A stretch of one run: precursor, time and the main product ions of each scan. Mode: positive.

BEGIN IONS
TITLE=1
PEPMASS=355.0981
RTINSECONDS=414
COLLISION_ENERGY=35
178.075 999
END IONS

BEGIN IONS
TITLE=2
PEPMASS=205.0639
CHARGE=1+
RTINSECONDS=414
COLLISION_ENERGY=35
159.047 936
187.995 999
END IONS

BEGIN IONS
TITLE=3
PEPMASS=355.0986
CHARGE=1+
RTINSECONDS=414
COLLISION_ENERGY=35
178.007 999
END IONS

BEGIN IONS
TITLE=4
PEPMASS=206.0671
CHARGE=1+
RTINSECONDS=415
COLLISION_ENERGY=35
159.116 171
160.083 892
189.004 999
END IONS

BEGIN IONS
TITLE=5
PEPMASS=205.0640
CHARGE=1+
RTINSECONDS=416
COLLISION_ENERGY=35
159.080 945
188.082 999
END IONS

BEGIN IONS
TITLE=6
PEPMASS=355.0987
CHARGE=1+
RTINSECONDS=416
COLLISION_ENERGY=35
178.001 999
END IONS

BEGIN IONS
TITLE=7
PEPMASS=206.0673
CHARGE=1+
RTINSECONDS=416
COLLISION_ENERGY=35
159.144 160
160.068 863
188.121 88
189.000 999
END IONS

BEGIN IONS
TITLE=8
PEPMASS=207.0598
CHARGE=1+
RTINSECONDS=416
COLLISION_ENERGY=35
159.097 93
160.191 84
161.049 917
189.228 126
190.038 999
END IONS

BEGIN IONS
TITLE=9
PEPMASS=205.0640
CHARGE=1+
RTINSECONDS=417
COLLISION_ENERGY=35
159.056 899
188.002 999
END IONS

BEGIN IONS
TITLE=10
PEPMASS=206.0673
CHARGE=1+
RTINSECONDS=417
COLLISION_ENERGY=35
159.145 174
160.152 934
188.163 111
189.068 999
END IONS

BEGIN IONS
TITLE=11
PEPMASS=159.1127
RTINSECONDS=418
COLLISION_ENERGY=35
116.097 728
141.035 999
142.069 177
END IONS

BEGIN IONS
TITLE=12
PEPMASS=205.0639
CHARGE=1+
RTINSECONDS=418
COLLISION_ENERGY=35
159.123 917
188.010 999
END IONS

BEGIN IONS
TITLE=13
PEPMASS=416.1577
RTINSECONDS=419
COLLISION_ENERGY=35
147.913 254
166.163 813
178.156 159
217.189 335
253.993 281
282.077 324
286.329 181
287.218 151
300.865 352
301.820 142
327.276 648
327.994 518
329.160 157
339.395 164
368.095 180
370.231 210
371.207 252
383.143 298
384.376 243
396.217 142
398.378 999
399.303 199
END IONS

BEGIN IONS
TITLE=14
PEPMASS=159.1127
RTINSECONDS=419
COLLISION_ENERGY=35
115.086 65
116.043 999
127.083 37
129.136 29
130.974 31
141.123 866
142.063 319
END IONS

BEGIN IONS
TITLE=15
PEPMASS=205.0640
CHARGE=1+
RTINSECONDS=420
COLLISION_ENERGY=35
159.088 899
188.006 999
END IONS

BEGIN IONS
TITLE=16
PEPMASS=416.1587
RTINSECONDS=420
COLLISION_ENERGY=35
148.112 125
166.197 174
217.228 331
254.197 101
271.295 331
287.106 265
302.047 138
313.136 189
317.268 131
326.186 270
326.924 198
327.992 630
329.006 138
341.843 124
362.220 94
370.342 175
372.054 251
381.423 132
383.206 123
384.124 442
398.263 999
399.366 188
END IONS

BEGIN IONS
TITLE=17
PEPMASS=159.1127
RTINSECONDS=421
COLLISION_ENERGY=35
112.986 28
114.111 28
115.001 30
116.081 759
131.133 81
141.035 999
142.142 236
END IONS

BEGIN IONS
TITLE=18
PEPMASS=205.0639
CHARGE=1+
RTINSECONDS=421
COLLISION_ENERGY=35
159.050 937
188.010 999
END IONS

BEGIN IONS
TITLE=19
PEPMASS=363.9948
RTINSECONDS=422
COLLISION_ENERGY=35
152.148 369
186.116 27
214.023 44
229.972 89
231.198 24
255.927 87
257.810 42
274.018 243
284.069 25
298.242 155
299.167 74
300.099 82
301.882 86
304.003 247
316.039 49
317.995 72
319.979 999
327.982 33
329.083 62
333.862 68
346.158 183
347.181 121
END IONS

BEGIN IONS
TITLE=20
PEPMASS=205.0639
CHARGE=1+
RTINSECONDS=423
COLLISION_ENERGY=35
159.083 909
188.062 999
END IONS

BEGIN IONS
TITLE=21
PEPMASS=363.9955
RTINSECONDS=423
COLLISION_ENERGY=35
152.176 435
186.038 39
213.995 41
217.227 42
229.884 74
231.214 42
256.034 117
257.894 44
273.905 176
298.295 92
299.202 80
300.115 108
302.011 230
303.906 298
315.862 79
317.950 50
320.070 999
328.042 39
329.170 67
334.060 109
345.924 365
347.139 75
END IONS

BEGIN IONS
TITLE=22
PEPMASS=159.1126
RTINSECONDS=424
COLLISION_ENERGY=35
85.005 22
97.087 98
98.939 31
113.108 77
115.158 94
116.156 616
117.125 57
127.070 32
141.064 999
142.040 166
END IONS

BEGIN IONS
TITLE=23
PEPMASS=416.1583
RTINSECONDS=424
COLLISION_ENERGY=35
166.116 104
217.063 133
240.287 104
253.041 112
265.163 112
282.114 230
287.241 75
299.996 145
317.963 191
328.208 191
346.051 74
347.997 75
355.176 82
356.934 88
362.011 121
371.982 185
379.095 162
384.397 243
385.442 92
393.745 108
398.052 999
407.339 256
END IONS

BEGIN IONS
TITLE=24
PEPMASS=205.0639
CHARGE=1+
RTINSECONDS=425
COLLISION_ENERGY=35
159.052 923
188.044 999
END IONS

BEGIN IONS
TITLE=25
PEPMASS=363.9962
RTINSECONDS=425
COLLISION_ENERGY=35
152.038 595
230.011 121
240.035 33
255.922 114
258.017 97
271.981 59
274.021 277
298.270 66
299.288 69
300.223 48
302.078 163
304.015 305
315.928 35
317.929 79
320.008 999
328.058 53
329.251 64
334.019 164
345.251 40
345.994 432
347.130 92
355.167 56
END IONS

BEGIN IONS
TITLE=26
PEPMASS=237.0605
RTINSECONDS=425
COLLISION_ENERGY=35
86.101 999
151.153 117
166.158 897
167.167 135
180.131 25
191.026 25
219.112 28
221.199 37
END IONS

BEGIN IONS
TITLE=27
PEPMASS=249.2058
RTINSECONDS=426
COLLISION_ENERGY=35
101.041 51
114.999 350
117.096 112
159.059 22
173.078 999
175.003 69
186.908 28
203.078 53
205.121 54
230.981 183
END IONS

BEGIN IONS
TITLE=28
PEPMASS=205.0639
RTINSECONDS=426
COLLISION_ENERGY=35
159.021 909
188.070 999
END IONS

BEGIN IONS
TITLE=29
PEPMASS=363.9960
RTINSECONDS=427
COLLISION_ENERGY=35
152.151 789
217.143 93
229.933 153
239.963 63
256.131 52
257.975 74
271.893 48
274.109 189
275.857 49
298.333 117
299.241 52
300.227 139
301.914 200
303.985 292
315.910 89
317.986 113
319.972 999
333.967 143
345.350 113
345.958 594
347.104 100
355.039 93
END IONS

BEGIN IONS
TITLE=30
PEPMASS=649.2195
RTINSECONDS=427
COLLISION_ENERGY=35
266.967 158
285.113 250
362.327 225
365.086 443
411.071 391
434.930 154
438.481 168
444.910 169
469.827 168
475.984 576
495.896 240
498.477 290
501.179 160
514.515 319
515.349 185
516.077 738
536.966 229
540.986 163
581.028 286
630.675 487
631.302 999
632.644 266
END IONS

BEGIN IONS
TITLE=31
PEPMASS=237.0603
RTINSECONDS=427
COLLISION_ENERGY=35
151.187 87
166.059 999
167.130 73
180.222 22
191.035 28
204.935 22
218.987 39
220.975 31
END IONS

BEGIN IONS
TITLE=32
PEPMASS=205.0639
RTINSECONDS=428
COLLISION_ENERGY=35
159.099 888
188.011 999
END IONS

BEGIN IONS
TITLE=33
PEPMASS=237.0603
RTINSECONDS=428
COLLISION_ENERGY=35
86.120 999
87.099 630
151.109 87
166.084 868
167.132 113
177.007 31
180.133 21
191.083 33
204.796 36
207.008 20
218.994 43
221.279 36
END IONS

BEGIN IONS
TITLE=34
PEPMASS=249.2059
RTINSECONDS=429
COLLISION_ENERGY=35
101.023 54
115.021 334
117.010 132
133.057 34
173.184 999
175.132 97
191.171 24
203.044 48
205.111 36
221.006 38
230.988 115
END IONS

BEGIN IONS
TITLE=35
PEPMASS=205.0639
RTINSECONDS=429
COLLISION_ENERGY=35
159.081 991
188.040 999
END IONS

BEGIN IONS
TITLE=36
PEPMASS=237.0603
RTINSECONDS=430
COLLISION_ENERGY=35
86.090 999
87.124 575
151.065 59
166.103 679
167.209 97
191.015 31
219.079 42
221.051 34
END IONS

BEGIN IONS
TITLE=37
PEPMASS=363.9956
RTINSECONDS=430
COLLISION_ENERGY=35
152.125 973
167.158 65
217.080 311
218.136 77
229.784 81
231.011 65
257.861 178
273.974 271
276.137 150
290.081 73
298.354 150
299.155 170
300.179 120
301.846 281
304.047 389
317.857 85
319.907 999
333.924 348
345.365 221
346.070 547
347.023 66
355.181 82
END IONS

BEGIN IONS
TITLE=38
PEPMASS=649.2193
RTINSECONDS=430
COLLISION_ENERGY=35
285.177 127
379.093 104
418.863 182
425.469 193
435.360 193
458.840 365
462.529 135
496.350 108
499.020 331
501.373 158
514.965 999
520.297 170
529.254 129
556.959 119
561.588 104
569.124 127
587.157 394
595.258 472
612.991 177
614.280 186
630.511 682
631.258 281
END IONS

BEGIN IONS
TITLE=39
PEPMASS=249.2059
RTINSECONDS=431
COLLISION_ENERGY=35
101.016 62
115.061 371
117.104 150
173.136 999
175.156 75
205.144 28
230.908 125
END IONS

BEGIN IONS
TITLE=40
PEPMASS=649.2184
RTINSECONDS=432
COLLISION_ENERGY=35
325.223 999
364.756 389
379.029 308
426.980 174
437.369 164
441.183 134
444.946 476
458.778 579
462.778 244
471.134 203
472.688 124
485.962 163
503.190 214
516.290 589
533.951 437
551.003 168
556.976 271
562.359 193
618.985 336
621.547 139
630.589 236
631.588 184
END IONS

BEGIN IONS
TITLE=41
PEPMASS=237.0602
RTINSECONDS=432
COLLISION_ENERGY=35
86.113 999
87.123 646
151.101 105
166.109 977
167.194 69
191.058 30
218.948 41
221.226 33
END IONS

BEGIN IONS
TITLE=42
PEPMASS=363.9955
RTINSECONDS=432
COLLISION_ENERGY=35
152.075 999
185.957 68
217.244 130
230.041 105
230.950 97
257.841 187
272.080 119
273.991 350
299.348 125
302.012 135
303.967 263
304.973 75
315.845 70
317.841 163
318.822 92
319.975 891
327.834 84
333.977 178
345.134 102
346.050 862
347.138 99
355.247 93
END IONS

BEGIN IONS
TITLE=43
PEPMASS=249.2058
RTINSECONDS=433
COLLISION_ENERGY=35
101.090 81
115.071 347
117.116 142
172.969 999
174.990 72
189.157 20
203.079 24
205.072 37
230.978 93
END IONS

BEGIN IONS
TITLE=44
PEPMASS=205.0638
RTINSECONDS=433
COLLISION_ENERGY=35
159.076 926
188.006 999
END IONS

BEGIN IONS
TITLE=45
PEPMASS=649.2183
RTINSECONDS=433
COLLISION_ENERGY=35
306.775 265
350.816 406
366.901 186
400.155 323
412.378 198
427.055 469
436.860 999
443.147 226
445.242 233
457.120 257
501.185 177
516.213 413
551.942 561
556.753 195
586.382 457
587.342 451
609.367 485
612.679 147
618.789 235
622.241 140
630.880 578
631.493 246
END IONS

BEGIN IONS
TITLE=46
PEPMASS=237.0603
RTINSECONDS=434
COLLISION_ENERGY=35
86.107 999
151.036 76
166.104 803
167.205 94
191.067 38
219.107 34
221.085 36
END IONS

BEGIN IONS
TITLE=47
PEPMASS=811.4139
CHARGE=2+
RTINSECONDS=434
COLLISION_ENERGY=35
308.265 24
666.010 123
680.059 441
681.050 109
722.630 151
727.718 49
736.574 999
737.506 192
788.097 210
788.982 46
792.795 27
793.656 77
801.864 55
994.464 41
995.577 26
1065.527 64
1066.598 34
1164.500 160
1165.514 98
1166.586 33
1221.652 70
1222.641 44
END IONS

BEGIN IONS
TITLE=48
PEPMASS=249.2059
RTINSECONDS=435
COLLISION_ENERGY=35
101.052 64
115.011 340
117.143 95
173.013 999
175.061 67
205.119 33
231.021 100
END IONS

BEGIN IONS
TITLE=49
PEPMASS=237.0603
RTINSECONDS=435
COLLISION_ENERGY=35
87.107 675
151.094 88
166.072 999
167.166 102
177.114 28
191.095 56
219.124 37
221.217 39
END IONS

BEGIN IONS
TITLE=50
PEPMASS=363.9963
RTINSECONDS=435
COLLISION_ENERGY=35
152.200 406
177.121 96
202.216 101
213.213 79
217.173 567
230.067 210
273.990 270
284.037 98
290.921 92
299.372 163
304.022 490
305.088 120
318.068 357
319.185 200
320.033 598
323.129 105
328.095 138
329.163 140
333.795 223
345.040 123
345.929 999
355.385 171
END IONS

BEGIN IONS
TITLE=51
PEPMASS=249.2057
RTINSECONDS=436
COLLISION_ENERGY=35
101.077 61
115.031 307
117.016 140
173.077 999
175.138 63
205.127 23
231.037 75
END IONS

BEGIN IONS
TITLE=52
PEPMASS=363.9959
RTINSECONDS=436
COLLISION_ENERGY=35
152.186 637
217.185 539
247.260 132
249.034 115
256.073 94
258.077 142
272.001 99
274.077 255
275.963 87
292.024 133
299.361 87
302.028 175
303.917 397
304.909 141
305.701 110
318.046 130
319.895 999
328.126 96
331.238 97
333.775 125
345.848 811
346.865 113
END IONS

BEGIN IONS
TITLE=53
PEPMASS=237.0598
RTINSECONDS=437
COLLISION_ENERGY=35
87.121 606
151.116 105
166.117 999
167.102 87
177.104 28
180.197 24
191.039 37
219.144 36
221.067 45
END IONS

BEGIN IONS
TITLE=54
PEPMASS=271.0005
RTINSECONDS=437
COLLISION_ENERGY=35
109.108 179
115.928 80
124.967 75
136.132 122
147.133 222
158.150 75
171.138 80
183.221 88
197.197 97
198.983 97
211.198 247
225.118 129
227.174 80
230.095 248
234.186 116
238.950 146
241.163 91
243.109 200
252.300 518
253.165 999
254.202 112
261.831 177
END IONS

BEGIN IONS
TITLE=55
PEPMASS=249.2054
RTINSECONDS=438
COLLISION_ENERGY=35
101.025 48
114.995 336
117.098 114
173.029 999
174.840 72
202.945 25
205.050 27
230.907 88
END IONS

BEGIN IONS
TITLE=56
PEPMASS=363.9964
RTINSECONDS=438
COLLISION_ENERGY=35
152.179 546
213.860 92
217.184 756
230.978 100
251.137 76
256.006 141
273.962 388
275.894 139
288.305 125
292.043 103
294.328 87
299.215 73
302.091 178
304.207 157
317.722 248
319.245 345
319.999 801
321.234 71
332.002 118
333.971 92
346.167 999
347.400 128
END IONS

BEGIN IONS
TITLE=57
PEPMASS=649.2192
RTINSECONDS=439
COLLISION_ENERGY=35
242.143 351
255.321 390
306.778 317
308.862 280
365.304 249
382.861 210
428.731 306
434.391 299
438.189 370
456.210 210
457.117 695
468.973 218
474.738 441
482.874 326
502.713 363
516.890 453
533.266 470
542.780 286
557.124 999
564.719 306
605.913 745
613.272 428
END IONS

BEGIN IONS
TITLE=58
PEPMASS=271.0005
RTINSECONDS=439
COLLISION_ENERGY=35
108.971 297
122.053 73
147.160 241
158.058 75
159.119 73
173.188 112
183.180 121
183.865 81
203.933 100
211.238 191
215.158 122
225.122 320
226.162 118
227.094 112
228.159 117
230.078 539
239.151 97
242.152 74
243.131 161
252.195 452
253.101 999
254.179 112
END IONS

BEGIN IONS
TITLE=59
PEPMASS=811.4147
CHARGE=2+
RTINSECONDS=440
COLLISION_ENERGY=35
666.063 203
680.110 820
681.068 121
722.657 254
728.015 61
736.313 911
737.026 999
737.932 67
787.818 186
788.468 155
789.093 87
793.206 127
794.075 61
802.108 72
994.499 57
1065.489 81
1066.512 55
1164.504 255
1165.580 185
1166.596 56
1221.573 111
1222.595 77
END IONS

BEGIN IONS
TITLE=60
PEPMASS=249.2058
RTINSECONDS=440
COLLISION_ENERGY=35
101.068 55
115.083 372
117.070 127
173.002 999
175.045 66
205.077 26
231.018 108
END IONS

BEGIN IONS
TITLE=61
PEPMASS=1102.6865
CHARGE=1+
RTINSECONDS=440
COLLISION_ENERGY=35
339.232 107
485.229 145
486.243 160
487.238 30
504.377 61
505.390 41
607.212 62
608.355 107
633.493 35
647.241 206
648.409 321
665.291 999
666.307 997
746.362 51
834.064 40
835.239 51
876.207 29
892.390 130
893.332 90
971.379 68
1044.514 387
1084.600 515
END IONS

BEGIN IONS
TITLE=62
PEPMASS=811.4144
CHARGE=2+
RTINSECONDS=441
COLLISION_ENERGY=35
666.059 142
679.816 294
680.481 312
722.670 123
723.589 54
727.597 44
736.609 999
737.395 153
738.085 38
788.100 229
789.169 55
793.153 50
793.818 51
801.806 60
994.394 34
1065.445 75
1066.457 73
1164.575 120
1165.605 123
1166.513 60
1221.585 63
1222.549 38
END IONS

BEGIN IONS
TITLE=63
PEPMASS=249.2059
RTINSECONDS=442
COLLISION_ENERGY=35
101.058 59
115.006 361
117.122 134
173.066 999
175.031 92
202.977 21
204.988 27
231.124 106
END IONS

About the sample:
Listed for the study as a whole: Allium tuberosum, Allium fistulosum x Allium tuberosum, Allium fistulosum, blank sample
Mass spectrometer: LTQ-FT (Thermo Fisher Scientific)
This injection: organism: Allium fistulosum x Allium tuberosum; cultivar: Nakamidori; tissue: leaf
Study: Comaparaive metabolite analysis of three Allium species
